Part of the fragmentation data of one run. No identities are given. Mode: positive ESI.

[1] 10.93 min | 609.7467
strong (>30%): 609.7462
medium (5-30%): 236.2393 438.2889 505.3353
weak (<5%): 237.2424 264.2638 310.3100 387.2475 389.2502 447.2863 563.3755 563.5713

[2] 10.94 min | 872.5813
strong (>30%): 872.5738
medium (5-30%): 533.3405 649.4108
weak (<5%): 87.0465 157.1222 417.2497 418.2525 475.2921 591.3747 592.3831 650.4307 701.5744 702.5780 707.4465 765.5037 870.1033 870.5974

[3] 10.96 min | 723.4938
strong (>30%): 597.4915 598.4926
medium (5-30%): 107.0849 133.1026 261.2196 263.2386 335.2567 337.2748 599.5015 721.4835 721.8232
weak (<5%): 121.1013 135.1153 147.1137 149.1382 183.0418 597.4102 659.5264

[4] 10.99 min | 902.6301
strong (>30%): 902.6223
weak (<5%): 117.0921 157.1230 175.1328 186.1257 206.1398 389.2563 447.2966 505.3447 563.3806 621.4264 622.4174 679.4615 737.4794 795.5411 796.5407 853.5908 900.6530

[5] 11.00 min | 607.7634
strong (>30%): 157.1045 380.2452 438.2907 447.3017 505.3365 604.7411 605.4192 605.5546

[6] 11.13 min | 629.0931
strong (>30%): 629.0935
medium (5-30%): 117.0923 447.2921 505.3398 621.4172
weak (<5%): 273.1850 313.2032 371.2367 389.2493 438.2864 563.3713 564.3819

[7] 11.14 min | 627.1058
strong (>30%): 624.0342
medium (5-30%): 117.0924 157.1033 351.2256 365.1369 389.2510 390.2591 409.2668 447.2946 505.3310 506.3321 513.2576 542.0121 563.3835 621.4212 623.0289 625.0403
weak (<5%): 175.1341

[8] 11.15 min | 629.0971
strong (>30%): 629.0939
weak (<5%): 99.0793 175.1321 313.2006 351.2295 371.7393 380.2523 389.2417 409.2645 409.7702 429.2840 438.2850 438.7944 447.2975 496.3311 505.3295 563.3657 621.4147

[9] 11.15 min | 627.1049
strong (>30%): 624.0342
medium (5-30%): 273.1859 342.2210 380.2467 389.2509 409.2703 409.7770 438.2857 447.2964 503.3224 505.3406 526.3363 542.0098 563.3740 621.4113 623.0417 624.3904 625.0356

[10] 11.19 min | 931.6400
strong (>30%): 931.6422
medium (5-30%): 621.4155
weak (<5%): 117.0904 157.1061 175.1348 186.1220 244.1674 302.2082 447.2931 505.3363 563.3757 564.3789 622.4490 679.4547 737.5028 761.6611 767.4611 795.5629

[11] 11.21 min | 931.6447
strong (>30%): 931.6417
medium (5-30%): 679.4584
weak (<5%): 117.0900 157.1246 159.1421 175.1319 194.9995 233.1752 447.2892 505.3394 563.3730 621.4008 680.4695 737.4891 738.4985 759.6432 765.4899 767.4604

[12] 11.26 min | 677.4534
strong (>30%): 337.1029 365.1346 677.4523
medium (5-30%): 366.1465 467.3099 675.4370 675.5495

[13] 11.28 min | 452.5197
strong (>30%): 452.5196
medium (5-30%): 452.4504

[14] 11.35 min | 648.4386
strong (>30%): 337.1054 648.4411
medium (5-30%): 264.2686 338.1091 409.2659 467.3111
weak (<5%): 117.0923 175.1331 331.2164 389.2552 505.3368 563.3778 621.4130 622.4081 645.4911 645.5259

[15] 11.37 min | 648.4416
strong (>30%): 648.4411
medium (5-30%): 337.1064
weak (<5%): 264.2687 313.1985 338.1088 380.2441 389.2513 409.2555 438.2812 447.2899 467.3119 467.8161 505.3397 525.3348 563.3752 621.4233 645.5410

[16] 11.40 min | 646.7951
strong (>30%): 264.2651 313.1999 337.1034 389.2462 409.2678 447.2972 621.4206
medium (5-30%): 157.1042 322.2017 351.7246 369.3011 380.7503 438.2940 467.3159 496.8367 525.3480 563.3766 564.3802

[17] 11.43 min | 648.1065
strong (>30%): 648.1044
medium (5-30%): 337.1043
weak (<5%): 117.0918 175.1350 186.1221 264.2699 313.2000 369.3035 400.2563 409.2654 438.2816 447.2922 467.3103 496.3306 505.3211 563.3724 621.4211 645.5425

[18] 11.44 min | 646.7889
strong (>30%): 264.2690 337.1060 351.2307 380.2545 389.2508 409.2702 410.2681 438.2841 447.2946 505.3333 525.3497 537.4962 559.4810 563.3823 621.4140 644.1038
medium (5-30%): 117.0912 496.8358

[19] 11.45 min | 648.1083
strong (>30%): 648.1059
medium (5-30%): 337.1054
weak (<5%): 264.2684 313.1981 338.1088 351.2231 380.2450 380.7481 389.2563 409.7708 438.7883 447.2971 467.3176 496.3252 505.3322 563.3774 621.4083 645.5449

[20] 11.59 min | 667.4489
strong (>30%): 667.4523
medium (5-30%): 447.2958 563.3887 621.4250

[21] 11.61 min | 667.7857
strong (>30%): 667.7899
medium (5-30%): 447.2949 525.3484
weak (<5%): 380.2473 389.2543 408.2677 409.2640 438.2881 452.2795 467.8115 475.2843 496.3301 648.5081 651.4306 651.7708 652.1121

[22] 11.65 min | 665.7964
strong (>30%): 117.0906 331.2122 389.2514 390.2594 409.2699 409.7696 438.2832 438.7853 447.2951 467.8102 505.3341 533.3278 563.3765 622.4115 649.4161 651.4505 663.1202 663.4626

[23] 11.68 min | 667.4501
strong (>30%): 667.4526
weak (<5%): 157.1204 175.1336 331.2074 371.2393 380.2431 389.2571 409.2677 409.7670 447.2948 467.3093 475.2906 496.3336 505.3229 525.3530 563.3844 621.4155 651.4404

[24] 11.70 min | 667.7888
strong (>30%): 667.7887
weak (<5%): 117.0887 313.1997 389.2476 409.2657 438.2764 438.7894 447.3008 452.2838 467.3164 467.8127 496.3311 505.3318 525.3547 563.3795 621.4164 651.4407 651.7781

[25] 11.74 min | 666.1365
strong (>30%): 331.2047 351.2233 409.2682 409.7720 438.2900 438.7896 447.2950 467.3115 487.3328 496.3276 505.3344 554.3669 563.3679 583.8892 621.4211 622.4171 662.7571 663.4582

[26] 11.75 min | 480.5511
strong (>30%): 480.5502
weak (<5%): 478.5403

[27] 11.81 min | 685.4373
strong (>30%): 685.4374
weak (<5%): 609.3949

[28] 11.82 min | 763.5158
strong (>30%): 101.0718
medium (5-30%): 102.0746 195.0031 760.6193 761.6252
weak (<5%): 100.1158 573.4929 759.6126

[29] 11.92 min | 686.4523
strong (>30%): 686.4518
medium (5-30%): 423.2615 438.2843 496.3159 621.4200 670.7847 671.1148 679.4657
weak (<5%): 351.2292 365.2300 389.2447 409.7671 447.2913 452.2879 467.3022 525.8553 563.3773 683.4415

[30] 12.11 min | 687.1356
strong (>30%): 687.1379
medium (5-30%): 186.1242 411.3470 433.3211 438.2924 685.4384
weak (<5%): 351.2256 389.2531 447.2950 467.3098 621.4263 671.4434 679.4568 685.3649

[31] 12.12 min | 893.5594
strong (>30%): 539.2425 540.2488 615.2578 893.5568
medium (5-30%): 541.2480 616.2642
weak (<5%): 538.2241 583.2292 614.2471 617.2654

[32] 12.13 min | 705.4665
strong (>30%): 705.4647
medium (5-30%): 365.1348 423.2550 423.7602 475.2944 481.3065 591.3782 649.4135 686.8053 687.1234 702.1563
weak (<5%): 394.2479 533.3260 539.8505 551.3265 690.1261 690.7859

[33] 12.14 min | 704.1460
strong (>30%): 417.2528 533.3298 591.3752 690.4545 690.7930

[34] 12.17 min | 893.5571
strong (>30%): 539.2431 540.2448 615.2592 893.5567
medium (5-30%): 541.2520 616.2643
weak (<5%): 539.1602 541.2092 542.2260 583.2297 614.2511 615.1956

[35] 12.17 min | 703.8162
strong (>30%): 157.1230 365.1311 389.2521 475.2873 481.3051 482.3093 649.4222 690.1285 690.4633 690.8136

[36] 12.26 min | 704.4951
strong (>30%): 365.1336 380.2522 409.2622 447.2967 467.8125 495.2642 496.3319 525.8484 563.3931

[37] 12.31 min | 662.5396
strong (>30%): 662.5419
medium (5-30%): 355.2956 383.3170 405.2966 411.3448 523.4753 545.4473

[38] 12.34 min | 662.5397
strong (>30%): 662.5464
medium (5-30%): 383.3178 384.3195 405.3006 411.3498 433.3290 523.4758 524.4793 545.4544
weak (<5%): 525.4792

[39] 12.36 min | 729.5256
strong (>30%): 661.5404 662.5413
medium (5-30%): 433.3418 663.5403 685.4370 686.4426 706.8257 727.4771 727.9687
weak (<5%): 523.4844

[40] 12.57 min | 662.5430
strong (>30%): 383.3172 662.5427
medium (5-30%): 239.2361 355.2886 384.3205 405.2992 551.5038 552.5077 573.4886
weak (<5%): 377.2670 406.3074 411.3540 553.5171

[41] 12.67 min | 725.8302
strong (>30%): 725.8333
weak (<5%): 438.7894 525.8552 661.5415

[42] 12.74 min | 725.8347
strong (>30%): 725.8295
medium (5-30%): 467.3119 679.4755 685.4434
weak (<5%): 496.3292 686.4363 723.4164

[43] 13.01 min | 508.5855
strong (>30%): 508.5833
medium (5-30%): 506.5641

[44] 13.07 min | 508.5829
strong (>30%): 508.5847
medium (5-30%): 506.5619

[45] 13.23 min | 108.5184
strong (>30%): 57.9389 97.0101 99.9508 101.9488 102.9570 106.0149
medium (5-30%): 90.9472 96.0085

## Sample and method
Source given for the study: food metagenome
Mass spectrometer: maXis
Preparation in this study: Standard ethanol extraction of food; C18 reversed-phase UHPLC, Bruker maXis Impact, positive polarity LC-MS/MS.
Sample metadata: material: food; extract: ethanol; food item: Potato; method: C18 RP-UHPLC, positive polarity, maXis Impact
Study: GFOP - Food - Plate9 complex
